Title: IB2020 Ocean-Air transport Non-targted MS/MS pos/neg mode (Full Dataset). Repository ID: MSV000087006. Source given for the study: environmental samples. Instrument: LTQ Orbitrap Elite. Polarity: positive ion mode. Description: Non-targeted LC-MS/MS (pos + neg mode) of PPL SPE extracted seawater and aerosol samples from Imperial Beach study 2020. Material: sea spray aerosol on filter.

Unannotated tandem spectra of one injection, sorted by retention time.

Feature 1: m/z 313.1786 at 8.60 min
```
{81.0331, 3}
{81.0695, 2}
{93.0696, 2}
{95.0486, 4}
{95.0850, 3}
{107.0850, 2}
{109.1007, 3}
{119.0849, 2}
{121.1007, 2}
{131.0849, 2}
{133.1005, 2}
{135.0799, 2}
{135.1164, 2}
{137.0955, 2}
{145.1008, 2}
{147.1163, 2}
{149.0593, 2}
{185.0956, 2}
{239.1777, 2}
{249.1629, 4}
{253.1583, 3}
{267.1735, 14}
{268.2628, 2}
{277.1577, 4}
{277.2158, 3}
{285.1833, 3}
{295.1682, 31}
{313.1758, 100}
```

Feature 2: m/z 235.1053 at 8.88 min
```
{111.0532, 19}
{151.0386, 49}
{152.0418, 2}
{235.1054, 100}
```

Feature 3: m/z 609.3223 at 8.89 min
```
{189.1118, 4}
{195.0987, 16}
{211.0937, 23}
{227.1273, 11}
{249.1096, 3}
{399.2372, 6}
{421.2188, 65}
{422.2215, 14}
{437.2135, 38}
{438.2175, 7}
{609.3228, 100}
```

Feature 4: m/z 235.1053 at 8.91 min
```
{111.0533, 17}
{151.0387, 48}
{235.1057, 100}
```

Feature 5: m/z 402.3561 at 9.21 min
```
{283.2619, 100}
{402.3558, 18}
```

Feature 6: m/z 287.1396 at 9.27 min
```
{171.0801, 10}
{175.0151, 32}
{187.1114, 4}
{213.1269, 46}
{227.1426, 74}
{269.1893, 100}
{287.1422, 4}
```

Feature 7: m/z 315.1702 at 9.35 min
```
{114.9610, 3}
{153.1019, 3}
{154.1082, 35}
{170.0853, 66}
{186.1645, 3}
{187.1115, 3}
{297.3338, 3}
{315.1695, 100}
```

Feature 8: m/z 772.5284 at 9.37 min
```
{744.5338, 1}
{772.5278, 100}
```

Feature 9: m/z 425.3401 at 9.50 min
```
{81.0694, 5}
{95.0848, 7}
{97.1008, 4}
{99.0433, 7}
{107.0851, 4}
{109.1005, 9}
{119.0848, 5}
{121.1005, 4}
{123.1163, 5}
{133.1006, 4}
{135.1165, 6}
{145.1006, 4}
{147.1161, 4}
{149.1318, 4}
{161.1318, 5}
{175.1470, 6}
{187.1475, 3}
{189.1633, 4}
{191.1788, 4}
{201.1629, 4}
{203.1790, 4}
{239.1393, 4}
{242.1381, 4}
{301.0700, 6}
{355.2216, 4}
{407.2946, 8}
{407.3314, 5}
{425.3428, 100}
```

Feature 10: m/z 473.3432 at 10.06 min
```
{473.2854, 36}
{473.3435, 100}
```

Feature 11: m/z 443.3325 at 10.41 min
```
{443.2067, 10}
{443.3326, 100}
```

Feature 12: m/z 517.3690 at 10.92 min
```
{516.3932, 11}
{517.3687, 100}
```

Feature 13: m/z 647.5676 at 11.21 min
```
{647.5669, 100}
```

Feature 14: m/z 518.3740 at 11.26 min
```
{361.1912, 100}
{417.2537, 79}
{473.3160, 26}
{518.3759, 31}
```

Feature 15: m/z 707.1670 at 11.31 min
```
{59.9094, 3}
{67.9809, 3}
{70.0564, 3}
{89.9530, 3}
{93.0286, 3}
{93.8795, 3}
{94.8907, 3}
{123.1169, 5}
{146.1095, 3}
{153.0901, 4}
{197.0783, 9}
{209.8134, 3}
{211.0931, 9}
{224.2266, 3}
{229.1393, 3}
{283.2610, 3}
{423.1972, 15}
{469.2679, 3}
{519.3625, 13}
{533.3776, 15}
{598.9833, 3}
{671.4231, 3}
{707.1678, 100}
```

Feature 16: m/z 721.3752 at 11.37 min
```
{61.0744, 1}
{76.0546, 2}
{95.9929, 2}
{104.0451, 1}
{136.1726, 1}
{211.0927, 3}
{219.7715, 2}
{397.2730, 19}
{422.9987, 2}
{431.5026, 2}
{533.3763, 5}
{601.4209, 3}
{616.1389, 2}
{698.1928, 1}
{715.3010, 1}
{721.3731, 100}
```

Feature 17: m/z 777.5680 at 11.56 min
```
{386.7286, 1}
{777.5669, 100}
```

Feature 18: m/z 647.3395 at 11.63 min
```
{527.3903, 4}
{528.3945, 1}
{647.3387, 100}
```

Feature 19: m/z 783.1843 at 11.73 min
```
{71.9504, 2}
{84.0343, 2}
{86.9881, 2}
{153.1474, 4}
{193.9896, 3}
{270.9848, 4}
{273.1793, 3}
{279.9971, 2}
{280.6877, 2}
{329.0256, 4}
{337.3784, 3}
{364.9977, 3}
{377.0631, 3}
{421.4549, 3}
{463.1905, 2}
{526.8981, 2}
{555.2194, 38}
{595.2603, 3}
{678.0902, 3}
{783.1835, 100}
```

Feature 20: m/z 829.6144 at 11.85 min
```
{195.0991, 8}
{321.2384, 25}
{334.8963, 4}
{337.2759, 8}
{404.8429, 4}
{531.3638, 100}
{657.4999, 21}
{663.5191, 4}
{770.2339, 4}
{829.6166, 43}
```

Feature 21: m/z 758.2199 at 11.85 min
```
{91.0568, 20}
{114.0730, 4}
{149.0440, 14}
{167.0545, 42}
{225.0423, 23}
{239.0939, 33}
{281.0482, 10}
{285.0096, 7}
{299.0605, 100}
{303.0195, 5}
{344.9753, 18}
{355.0699, 18}
{359.0269, 66}
{415.0359, 15}
```

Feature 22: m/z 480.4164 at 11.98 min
```
{71.0861, 9}
{89.0591, 5}
{98.9836, 100}
{127.1214, 4}
{133.0859, 7}
{136.8943, 5}
```

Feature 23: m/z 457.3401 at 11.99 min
```
{120.9655, 78}
{171.0131, 9}
{233.0903, 100}
{251.1009, 16}
{345.2148, 64}
{363.2258, 6}
```

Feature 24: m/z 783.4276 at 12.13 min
```
{270.9853, 11}
{273.1789, 9}
{329.0259, 6}
{555.2186, 100}
{783.4261, 52}
```

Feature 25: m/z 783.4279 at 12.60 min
```
{270.9843, 11}
{273.1791, 9}
{555.2189, 100}
{783.4258, 51}
```

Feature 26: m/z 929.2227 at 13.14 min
```
{95.8735, 22}
{123.8777, 24}
{162.8051, 24}
{169.9744, 24}
{176.9353, 22}
{247.2894, 24}
{311.8680, 24}
{410.2391, 28}
{443.8512, 23}
{452.0817, 25}
{515.9031, 27}
{709.3550, 25}
{897.7645, 26}
{929.2143, 100}
```

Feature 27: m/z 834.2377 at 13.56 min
```
{91.0567, 33}
{114.0727, 10}
{149.0438, 22}
{167.0548, 65}
{221.0841, 14}
{225.0425, 22}
{239.0940, 83}
{240.0945, 23}
{241.0902, 19}
{281.0503, 10}
{285.0073, 19}
{286.0112, 10}
{287.0067, 11}
{299.0603, 100}
{300.0611, 38}
{301.0573, 40}
{303.0190, 11}
{344.9742, 13}
{355.0681, 86}
{356.0691, 48}
{357.0673, 52}
{359.0270, 47}
{360.0270, 17}
{361.0252, 23}
{373.0780, 12}
{374.0777, 10}
{375.0739, 10}
{418.9945, 11}
```

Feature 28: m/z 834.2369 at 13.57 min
```
{91.0568, 25}
{149.0445, 13}
{167.0551, 56}
{168.0566, 9}
{221.0847, 12}
{225.0423, 25}
{239.0941, 73}
{240.0948, 23}
{241.0914, 21}
{268.9779, 7}
{285.0102, 17}
{299.0610, 100}
{300.0610, 40}
{301.0583, 41}
{303.0192, 9}
{344.9755, 11}
{346.9750, 11}
{355.0682, 75}
{356.0690, 43}
{357.0665, 50}
{359.0271, 38}
{360.0280, 15}
{361.0262, 18}
{373.0784, 8}
{415.0356, 10}
{417.0340, 12}
{419.9969, 8}
{420.9975, 7}
```

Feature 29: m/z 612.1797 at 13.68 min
```
{91.0568, 43}
{114.0726, 7}
{149.0444, 9}
{167.0547, 31}
{221.0838, 8}
{239.0939, 57}
{240.0944, 16}
{241.0910, 26}
{268.9768, 9}
{270.9741, 6}
{283.2623, 7}
{285.0083, 23}
{286.0086, 10}
{287.0083, 15}
{299.0604, 35}
{300.0611, 17}
{301.0581, 31}
{303.0186, 10}
{305.0175, 12}
{346.9728, 7}
{355.0682, 60}
{356.0691, 37}
{357.0663, 100}
{373.0775, 10}
{374.0790, 7}
{375.0772, 17}
{417.0327, 9}
{420.9909, 19}
```

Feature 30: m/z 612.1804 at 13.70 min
```
{91.0569, 43}
{114.0729, 7}
{149.0445, 9}
{167.0550, 31}
{221.0837, 10}
{239.0943, 50}
{240.0950, 17}
{241.0915, 23}
{268.9761, 7}
{270.9749, 7}
{283.2624, 7}
{285.0083, 21}
{286.0089, 9}
{287.0093, 14}
{299.0607, 35}
{300.0611, 16}
{301.0584, 29}
{303.0194, 15}
{305.0171, 10}
{346.9733, 8}
{355.0687, 60}
{356.0696, 38}
{357.0667, 100}
{373.0781, 9}
{374.0802, 8}
{375.0780, 18}
{417.0328, 10}
{420.9917, 21}
```

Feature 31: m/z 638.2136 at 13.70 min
```
{119.0255, 4}
{131.9638, 5}
{253.2147, 4}
{255.2304, 12}
{281.2461, 10}
{283.2622, 100}
{309.2773, 7}
{311.2935, 99}
{403.1752, 4}
{605.3330, 5}
{615.7384, 5}
```

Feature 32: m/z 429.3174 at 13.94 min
```
{66.8900, 5}
{105.9962, 5}
{157.0473, 7}
{190.9656, 6}
{276.2682, 7}
{289.0069, 5}
{349.2176, 25}
{429.3180, 100}
```

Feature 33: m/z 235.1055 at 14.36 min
```
{111.0531, 16}
{151.0384, 50}
{211.9275, 2}
{217.0857, 2}
{235.1061, 100}
```

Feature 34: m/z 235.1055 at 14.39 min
```
{111.0532, 17}
{151.0386, 49}
{211.9275, 2}
{217.1215, 3}
{217.1578, 2}
{235.1062, 100}
```

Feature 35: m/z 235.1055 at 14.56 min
```
{111.0531, 19}
{151.0384, 49}
{217.0850, 2}
{217.1210, 2}
{235.1061, 100}
```

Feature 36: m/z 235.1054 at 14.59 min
```
{111.0530, 18}
{151.0384, 49}
{217.1573, 2}
{235.1061, 100}
```

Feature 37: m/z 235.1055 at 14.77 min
```
{111.0530, 15}
{151.0384, 50}
{217.1214, 2}
{217.1572, 2}
{235.1061, 100}
```

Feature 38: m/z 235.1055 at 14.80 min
```
{111.0531, 17}
{151.0384, 47}
{217.0840, 2}
{217.1202, 2}
{217.1568, 2}
{235.1061, 100}
```

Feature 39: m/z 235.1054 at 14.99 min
```
{111.0531, 17}
{151.0384, 47}
{217.1215, 2}
{217.1594, 2}
{235.1060, 100}
```

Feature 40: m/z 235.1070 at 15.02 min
```
{111.0530, 16}
{151.0383, 47}
{217.1579, 2}
{235.1055, 100}
```

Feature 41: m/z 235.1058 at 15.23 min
```
{111.0531, 18}
{121.1010, 2}
{133.1013, 3}
{147.1174, 3}
{151.0383, 46}
{161.0963, 3}
{175.0756, 4}
{175.1118, 3}
{175.1480, 3}
{179.1069, 3}
{189.0910, 4}
{189.1270, 3}
{207.1378, 3}
{217.0855, 2}
{217.1227, 4}
{217.1593, 3}
{235.1064, 100}
```

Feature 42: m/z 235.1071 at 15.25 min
```
{111.0531, 16}
{151.0384, 53}
{179.1065, 3}
{189.0903, 4}
{189.1271, 4}
{189.1619, 3}
{217.0858, 4}
{217.1224, 3}
{217.1582, 4}
{235.1061, 100}
```

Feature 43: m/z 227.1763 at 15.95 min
```
{100.1116, 58}
{209.1643, 38}
{227.1748, 100}
```
